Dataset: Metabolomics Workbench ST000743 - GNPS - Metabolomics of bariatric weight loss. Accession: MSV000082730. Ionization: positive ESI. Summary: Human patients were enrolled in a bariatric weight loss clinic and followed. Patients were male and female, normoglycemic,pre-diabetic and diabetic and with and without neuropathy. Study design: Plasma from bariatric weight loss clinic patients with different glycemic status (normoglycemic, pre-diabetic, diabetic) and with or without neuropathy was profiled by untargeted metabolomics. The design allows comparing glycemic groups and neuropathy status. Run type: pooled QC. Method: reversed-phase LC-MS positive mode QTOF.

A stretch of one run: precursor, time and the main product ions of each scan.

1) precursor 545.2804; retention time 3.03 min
144.947 2%
165.032 3%
183.040 12%
229.001 28%
295.224 2%
361.093 2%
379.107 8%
435.171 100%
527.404 1%
527.434 1%
545.280 58%

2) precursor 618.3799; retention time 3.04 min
88.113 31%
283.251 3%
337.231 16%
338.237 10%
338.268 1%
435.180 2%
531.285 13%
559.168 3%
600.442 4%
600.484 2%
618.379 100%

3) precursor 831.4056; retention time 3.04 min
184.075 4%
185.068 1%
301.142 14%
532.280 1%
551.465 2%
553.256 100%
813.553 5%
831.404 28%

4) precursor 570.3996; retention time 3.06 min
135.113 4%
165.162 2%
279.221 2%
377.342 100%
401.330 2%
401.349 3%
443.336 2%
443.345 4%
471.371 2%
481.437 4%
499.339 5%
499.452 24%
511.295 4%
512.210 3%
517.336 4%
517.354 3%
517.369 3%
517.380 5%
517.457 23%
517.485 8%
535.438 5%
535.475 17%
535.496 2%
553.356 1%
553.380 9%
553.425 10%
553.475 42%
570.403 49%

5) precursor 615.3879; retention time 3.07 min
97.102 2%
165.130 2%
171.101 2%
199.020 5%
245.226 4%
246.232 3%
263.236 8%
264.239 8%
281.249 31%
282.251 26%
299.263 10%
300.259 11%
317.270 26%
318.273 23%
377.382 1%
401.343 2%
407.390 2%
408.404 2%
419.379 1%
420.359 3%
439.369 2%
544.464 1%
562.492 23%
580.501 56%
597.430 3%
598.512 41%
613.486 2%
615.393 100%

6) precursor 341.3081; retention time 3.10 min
59.063 23%
83.087 9%
91.054 6%
152.055 13%
152.061 2%
158.991 5%
165.078 2%
167.084 2%
229.046 35%
245.226 12%
247.051 12%
263.243 12%
265.052 25%
281.257 39%
296.295 10%
309.270 7%
309.287 7%
323.201 7%
323.226 80%
341.303 100%

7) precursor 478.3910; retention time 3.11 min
59.064 2%
88.078 4%
88.113 57%
93.069 1%
167.990 4%
297.187 2%
415.356 3%
442.201 2%
443.339 2%
450.205 3%
461.394 4%
478.394 100%

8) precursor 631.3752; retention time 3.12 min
59.063 97%
287.083 25%
301.128 32%
353.275 42%
455.344 55%
455.376 8%
537.327 26%
546.339 87%
569.359 9%
571.301 53%
571.359 13%
573.316 13%
595.466 27%
599.458 100%
613.483 9%
613.505 18%
614.368 37%

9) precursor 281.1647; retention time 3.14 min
57.071 1%
81.070 2%
94.042 2%
121.027 5%
122.037 2%
123.033 3%
149.023 61%
150.027 100%
151.028 91%
161.003 2%
161.137 1%
205.092 2%
206.091 11%
207.091 15%
245.223 1%
263.238 2%
281.164 31%

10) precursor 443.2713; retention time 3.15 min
309.209 57%
323.225 100%
324.229 4%
341.236 4%
365.235 1%
383.249 27%
443.270 60%

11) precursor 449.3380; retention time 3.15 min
59.062 34%
104.993 3%
137.019 1%
147.020 1%
165.093 1%
243.015 3%
263.217 1%
315.235 3%
323.225 1%
348.278 2%
367.282 54%
367.336 1%
389.262 18%
389.332 1%
405.272 1%
414.343 2%
431.346 2%
431.382 2%
432.355 3%
449.343 100%

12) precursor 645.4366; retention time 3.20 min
301.071 3%
301.141 100%
337.236 2%
361.155 1%
367.284 16%
585.394 7%
613.433 2%
627.451 1%
643.326 1%

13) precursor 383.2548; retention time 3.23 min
301.141 10%
323.226 100%
324.233 4%
341.239 3%
383.252 73%

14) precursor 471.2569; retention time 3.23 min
59.064 1%
86.070 1%
301.138 1%
329.260 1%
370.273 1%
372.359 1%
411.254 2%
413.263 6%
418.373 3%
418.387 1%
436.387 7%
454.240 1%
454.395 2%
471.254 100%

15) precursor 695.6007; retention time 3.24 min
59.063 5%
329.245 2%
333.302 1%
350.302 7%
351.307 100%
355.228 1%
408.272 1%
580.539 92%
635.407 5%
635.461 21%
637.406 1%
677.437 1%
678.532 1%
695.594 50%

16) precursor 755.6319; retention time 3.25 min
59.063 9%
217.160 6%
219.174 5%
329.237 25%
411.244 31%
411.268 4%
471.266 12%
635.408 8%
695.464 3%
695.498 17%
695.530 49%
755.631 100%

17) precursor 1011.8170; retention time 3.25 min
309.203 1%
619.489 3%
653.519 2%
667.517 77%
685.547 3%
727.435 8%
727.461 3%
727.526 6%
727.554 2%
727.580 3%
951.576 2%
951.608 2%
951.648 8%
951.701 14%
951.729 2%
951.805 5%
1008.494 5%
1011.808 100%

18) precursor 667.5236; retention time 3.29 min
277.146 1%
301.139 7%
309.204 10%
323.223 17%
323.245 7%
324.238 2%
329.242 3%
329.250 3%
370.345 2%
370.376 2%
371.319 2%
383.248 4%
389.342 2%
563.255 1%
577.483 2%
581.286 2%
607.173 4%
607.233 10%
607.312 1%
607.364 1%
607.403 16%
607.493 38%
607.528 11%
650.325 5%
650.364 2%
650.410 2%
650.466 3%
667.519 100%

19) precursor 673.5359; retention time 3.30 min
59.063 6%
227.122 8%
283.158 6%
283.220 6%
301.142 4%
329.244 43%
329.266 5%
389.254 15%
395.298 8%
400.238 7%
548.022 7%
548.049 6%
560.039 6%
575.392 10%
578.076 4%
611.294 4%
613.378 6%
613.417 19%
613.443 13%
613.453 4%
613.500 35%
614.159 8%
615.410 6%
631.498 23%
637.412 50%
638.486 14%
655.458 4%
673.543 100%

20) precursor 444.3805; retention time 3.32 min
59.062 35%
88.114 1%
102.124 1%
163.149 1%
171.134 1%
185.111 4%
185.120 1%
301.156 1%
309.210 2%
310.223 6%
323.229 3%
324.231 15%
335.309 2%
363.296 2%
381.371 5%
384.240 3%
384.263 1%
391.352 1%
395.313 3%
395.323 2%
409.284 2%
409.370 12%
427.319 1%
427.351 7%
427.376 4%
427.404 1%
444.378 100%

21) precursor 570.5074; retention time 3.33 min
95.085 5%
183.132 3%
263.237 3%
281.237 7%
292.212 4%
318.186 1%
363.363 13%
385.351 5%
403.381 2%
453.376 4%
466.211 2%
481.430 4%
481.444 6%
489.467 37%
499.454 53%
517.462 100%
535.437 4%
535.476 48%
535.506 4%
553.466 20%
553.497 34%
570.511 21%

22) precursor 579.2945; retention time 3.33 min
184.069 2%
301.140 100%
433.364 1%
447.394 1%
525.466 3%
543.479 2%
543.499 2%
561.400 1%
561.478 8%
561.510 3%
579.294 20%

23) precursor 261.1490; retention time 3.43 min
56.965 1%
71.046 8%
96.956 5%
98.974 100%
99.977 29%
116.982 8%
128.067 2%
131.085 2%
135.090 2%
140.002 28%
141.002 8%
141.018 7%
149.019 5%
152.103 5%
158.994 17%
159.997 5%
160.004 20%
160.037 53%
200.063 8%
201.019 31%
201.055 13%
201.069 24%
226.113 11%
226.165 22%
242.985 3%
261.145 52%

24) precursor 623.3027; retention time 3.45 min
59.062 6%
233.073 1%
563.213 1%
563.236 1%
563.392 1%
588.507 1%
605.451 2%
606.500 1%
623.301 100%

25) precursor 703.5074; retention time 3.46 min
133.085 3%
184.075 7%
221.147 1%
265.168 1%
301.139 10%
301.162 1%
313.185 2%
313.333 1%
341.353 1%
361.242 1%
377.136 1%
397.232 1%
425.324 4%
616.436 1%
641.461 5%
643.118 2%
643.292 2%
643.340 1%
643.433 2%
657.417 1%
659.407 3%
662.297 4%
694.990 7%
703.512 100%

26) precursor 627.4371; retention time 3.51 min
59.061 4%
219.179 2%
237.087 1%
237.113 1%
240.907 1%
301.139 4%
301.150 1%
301.159 1%
349.267 1%
358.306 1%
413.260 7%
413.284 3%
429.264 1%
436.384 1%
567.199 1%
567.362 3%
567.400 3%
591.380 1%
595.422 1%
595.446 4%
607.466 1%
609.146 1%
609.347 1%
609.384 1%
609.472 2%
610.465 1%
610.499 1%
627.442 100%

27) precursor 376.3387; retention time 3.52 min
57.070 2%
57.073 5%
85.103 3%
89.057 8%
97.075 5%
133.091 17%
183.209 14%
256.953 7%
256.971 13%
285.273 9%
341.277 20%
341.293 19%
341.311 57%
359.291 12%
359.320 46%
376.339 100%

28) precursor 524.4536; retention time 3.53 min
89.061 5%
104.107 12%
125.002 4%
133.089 3%
177.116 3%
184.073 79%
283.174 3%
341.312 4%
453.404 3%
453.424 8%
471.420 39%
480.423 3%
489.418 8%
489.437 23%
489.473 3%
506.364 41%
506.435 10%
507.435 52%
522.713 10%
524.458 100%

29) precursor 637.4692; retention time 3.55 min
59.063 2%
89.062 2%
124.082 1%
131.068 1%
133.086 4%
177.111 4%
221.141 2%
265.153 1%
265.183 1%
337.014 1%
353.202 1%
385.366 1%
393.092 1%
485.279 1%
494.305 1%
502.822 1%
525.162 1%
575.172 1%
575.419 1%
581.248 8%
601.401 2%
601.430 1%
619.429 1%
619.469 1%
620.443 1%
628.960 13%
629.003 1%
637.470 100%

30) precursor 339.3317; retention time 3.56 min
57.073 15%
59.061 69%
60.068 12%
95.088 11%
98.975 27%
100.110 8%
102.124 16%
114.953 33%
149.020 14%
149.131 19%
158.997 44%
181.127 10%
214.251 17%
214.263 17%
219.021 32%
227.094 18%
256.964 69%
257.257 100%
257.275 25%
278.959 39%
283.185 20%

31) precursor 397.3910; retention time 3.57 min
59.063 19%
98.980 2%
109.106 11%
119.031 9%
119.087 3%
133.101 4%
155.031 12%
173.043 25%
187.107 6%
285.165 39%
337.250 19%
397.385 100%

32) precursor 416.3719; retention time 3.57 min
57.075 1%
88.114 6%
95.089 2%
101.065 2%
111.042 1%
123.116 2%
129.053 10%
174.144 5%
174.166 2%
175.011 10%
225.199 8%
239.238 12%
283.262 8%
296.181 1%
325.291 3%
335.302 6%
340.275 6%
381.319 25%
381.340 9%
381.362 5%
381.380 3%
398.292 6%
399.341 27%
399.366 2%
416.372 100%

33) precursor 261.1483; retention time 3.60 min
98.978 100%
99.981 29%
141.004 23%
158.995 34%
159.999 14%
160.018 5%
160.035 24%
226.185 29%

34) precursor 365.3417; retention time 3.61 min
59.066 1%
67.054 4%
81.074 3%
109.100 33%
123.114 1%
149.017 3%
149.030 2%
239.229 1%
297.264 2%
320.291 14%
320.307 9%
330.254 3%
348.300 4%
365.346 100%

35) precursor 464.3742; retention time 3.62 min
59.065 1%
69.072 1%
74.097 46%
88.112 3%
119.089 1%
137.092 5%
165.091 69%
171.131 1%
179.112 3%
181.024 4%
184.069 2%
207.206 1%
411.276 2%
423.320 6%
429.096 4%
429.375 63%
445.691 1%
446.377 1%
446.414 5%
447.289 36%
447.358 9%
447.390 3%
464.371 100%

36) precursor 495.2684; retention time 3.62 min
59.063 1%
102.127 2%
301.138 1%
301.152 1%
413.267 100%
435.316 1%
477.243 8%

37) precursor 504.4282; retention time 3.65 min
59.063 3%
88.111 2%
133.064 5%
149.016 2%
149.025 10%
164.079 1%
165.088 9%
174.129 4%
187.146 2%
261.971 5%
313.283 4%
323.229 3%
327.244 5%
327.288 1%
327.307 5%
391.271 10%
391.284 1%
391.302 4%
428.322 2%
428.365 84%
446.379 71%
463.356 5%
469.333 3%
469.355 19%
487.337 3%
504.425 100%

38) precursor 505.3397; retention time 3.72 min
59.063 11%
71.087 2%
85.102 2%
89.060 10%
133.085 17%
177.112 12%
199.124 3%
221.138 6%
265.166 2%
309.188 3%
341.342 4%
353.221 2%
362.223 12%
370.735 6%
385.366 3%
392.288 2%
429.371 3%
447.384 6%
459.280 3%
470.356 3%
487.424 2%
488.285 2%
488.364 8%
496.876 100%
497.377 3%
503.308 6%
503.781 2%
505.339 49%

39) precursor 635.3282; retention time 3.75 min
59.063 2%
163.113 1%
215.144 1%
219.174 4%
223.050 1%
271.208 1%
279.111 1%
297.127 1%
335.172 1%
335.200 1%
361.096 3%
411.075 1%
467.140 6%
515.343 1%
523.201 12%
572.916 1%
577.436 1%
579.266 17%
618.163 1%
618.430 1%
618.493 1%
635.328 100%

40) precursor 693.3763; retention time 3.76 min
59.062 3%
301.140 4%
302.144 6%
303.145 3%
413.267 9%
414.269 17%
415.272 14%
579.531 1%
633.310 1%
633.338 1%
633.427 1%
633.458 1%
635.374 1%
691.144 1%
693.383 100%

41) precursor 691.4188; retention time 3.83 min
301.141 32%
413.268 100%
691.416 35%

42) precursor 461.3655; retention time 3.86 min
57.075 1%
71.062 10%
71.085 1%
71.093 1%
89.062 5%
125.126 1%
133.085 8%
153.059 3%
155.101 2%
156.134 1%
177.108 4%
177.119 1%
199.122 2%
221.138 2%
265.167 1%
318.193 10%
318.217 1%
326.711 2%
360.344 1%
371.222 2%
393.318 2%
419.355 10%
443.362 7%
443.390 3%
444.334 7%
444.358 1%
452.851 47%
461.359 100%

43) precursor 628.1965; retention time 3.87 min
73.048 2%
147.068 1%
149.046 2%
207.032 6%
221.088 1%
223.063 22%
241.074 3%
266.999 15%
281.053 18%
285.010 1%
297.083 6%
341.015 16%
355.071 85%
371.101 100%
389.116 3%
429.088 16%
445.120 27%
577.126 1%
593.158 11%
611.149 1%
611.171 4%
628.194 79%

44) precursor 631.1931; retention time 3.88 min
223.064 8%
224.064 13%
225.059 6%
266.997 4%
268.998 5%
269.996 4%
282.054 6%
283.055 7%
284.042 5%
299.082 4%
355.076 10%
356.074 15%
357.069 28%
358.068 35%
371.104 15%
372.100 27%
373.104 33%
374.104 31%
431.092 4%
432.089 8%
446.125 6%
447.125 10%
448.121 19%
571.400 4%
596.167 11%
599.448 5%
614.178 9%
631.193 100%

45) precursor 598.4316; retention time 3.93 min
281.258 1%
291.270 2%
317.179 2%
377.346 1%
404.101 2%
405.374 63%
417.378 1%
419.395 1%
421.376 1%
429.374 7%
433.416 2%
447.385 3%
470.370 2%
471.380 1%
499.404 1%
501.391 2%
509.359 2%
509.465 2%
517.508 3%
527.360 1%
527.481 17%
545.387 12%
545.494 35%
563.506 32%
580.441 3%
581.416 8%
581.513 34%
598.436 100%

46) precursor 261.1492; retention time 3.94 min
98.974 100%
99.981 27%
119.026 2%
140.001 30%
140.998 11%
149.026 12%
158.999 19%
159.009 7%
159.030 27%
159.040 5%
160.003 12%
160.030 5%
160.042 12%
200.014 8%
200.066 11%
201.033 3%
201.062 19%
220.056 8%
226.118 9%
244.092 6%
244.151 12%

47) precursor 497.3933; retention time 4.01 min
59.063 26%
104.104 2%
105.114 1%
184.073 16%
185.066 1%
185.080 2%
261.045 4%
284.169 2%
302.153 2%
314.273 2%
377.127 11%
377.295 1%
407.359 3%
413.272 7%
414.266 2%
415.270 34%
415.310 4%
429.218 1%
437.311 6%
444.394 7%
453.243 1%
453.263 1%
479.225 2%
479.357 8%
479.404 2%
480.367 4%
480.411 3%
497.398 100%

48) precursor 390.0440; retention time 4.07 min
71.091 12%
111.045 22%
130.063 16%
131.058 8%
149.022 33%
311.295 100%
311.319 12%
326.313 25%
341.310 51%
355.241 20%
355.280 26%
371.912 20%
373.186 34%
373.305 20%
373.326 97%

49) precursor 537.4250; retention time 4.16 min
59.063 10%
146.153 1%
165.091 1%
281.134 1%
282.047 1%
337.200 2%
416.022 1%
441.125 1%
477.325 5%
477.364 2%
519.487 1%
537.426 100%

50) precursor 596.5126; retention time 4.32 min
89.061 2%
133.086 3%
177.112 2%
221.137 1%
263.240 1%
281.250 1%
327.203 3%
341.343 2%
385.368 1%
385.387 1%
515.474 2%
515.497 2%
525.454 2%
525.478 1%
533.487 1%
533.505 1%
535.464 1%
543.480 14%
561.489 14%
579.371 1%
579.489 41%
596.511 100%

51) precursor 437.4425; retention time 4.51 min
57.072 4%
88.113 26%
100.112 7%
149.024 14%
150.026 4%
160.992 3%
217.052 12%
235.057 3%
256.968 3%
261.043 28%
279.054 4%
321.067 9%
321.257 3%
350.338 7%
363.306 3%
373.339 3%
375.279 6%
377.129 100%
377.200 5%
377.294 41%
392.286 6%
392.307 4%
407.266 5%
419.387 40%
420.163 21%
420.334 6%
420.393 3%
437.443 19%
